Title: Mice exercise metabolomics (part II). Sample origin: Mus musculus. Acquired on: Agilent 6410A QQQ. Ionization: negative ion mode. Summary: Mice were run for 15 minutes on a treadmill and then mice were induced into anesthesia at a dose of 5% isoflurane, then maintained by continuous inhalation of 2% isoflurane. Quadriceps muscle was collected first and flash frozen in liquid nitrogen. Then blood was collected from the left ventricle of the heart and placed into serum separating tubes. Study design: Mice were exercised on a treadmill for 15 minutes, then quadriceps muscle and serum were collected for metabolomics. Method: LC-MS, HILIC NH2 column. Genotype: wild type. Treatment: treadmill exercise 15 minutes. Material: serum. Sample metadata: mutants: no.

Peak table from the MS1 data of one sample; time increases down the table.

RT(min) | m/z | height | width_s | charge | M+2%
4.40 | 343.134 | 8.2e2 | 26 | - | -
4.42 | 243.065 | 1.3e3 | 23 | - | -
4.42 | 792.548 | 1.1e3 | 64 | - | -
4.44 | 225.186 | 3.4e3 | 19 | - | -
4.44 | 507.273 | 2.3e3 | 19 | 1 | -
4.44 | 317.212 | 1.1e3 | 16 | - | -
4.45 | 172.991 | 3.0e3 | 14 | - | -
4.45 | 223.170 | 1.0e3 | 22 | - | -
4.45 | 130.991 | 8.6e2 | 9 | - | -
4.47 | 483.273 | 2.6e3 | 26 | 1 | -
4.47 | 417.073 | 9.3e2 | 55 | 1 | -
4.47 | 221.067 | 8.1e2 | 8 | - | -
4.49 | 790.539 | 3.7e3 | 90 | 1 | -
4.49 | 342.133 | 2.4e3 | 83 | - | -
4.49 | 1084.024 | 1.0e3 | 38 | - | -
4.52 | 284.269 | 1.5e3 | 7 | - | -
4.52 | 203.995 | 1.4e3 | 19 | - | -
4.52 | 355.066 | 9.7e2 | 48 | - | -
4.52 | 237.185 | 9.3e2 | 18 | - | -
4.54 | 214.189 | 9.8e2 | 19 | - | -
4.55 | 311.223 | 1.0e3 | 40 | - | -
4.57 | 561.245 | 1.3e3 | 34 | - | -
4.57 | 90.046 | 1.2e3 | 43 | - | -
4.59 | 321.045 | 1.7e3 | 17 | - | -
4.59 | 132.067 | 1.4e3 | 51 | - | -
4.59 | 881.344 | 8.4e2 | 49 | 1 | -
4.60 | 299.257 | 1.9e3 | 20 | - | -
4.62 | 1085.523 | 1.7e3 | 36 | - | -
4.64 | 1149.558 | 1.2e3 | 39 | 2 | -
4.69 | 261.053 | 1.0e3 | 4 | - | -
4.69 | 177.042 | 9.3e2 | 17 | - | -
4.69 | 821.386 | 8.6e2 | 37 | - | -
4.70 | 692.314 | 2.3e3 | 38 | 1 | -
4.70 | 97.029 | 1.7e3 | 56 | - | -
4.72 | 297.109 | 3.8e3 | 33 | - | -
4.74 | 168.036 | 3.4e3 | 61 | - | -
4.74 | 559.247 | 3.2e3 | 39 | - | -
4.74 | 428.180 | 1.2e3 | 32 | - | -
4.74 | 617.207 | 8.1e2 | 48 | - | -
4.75 | 1084.525 | 2.1e3 | 37 | - | -
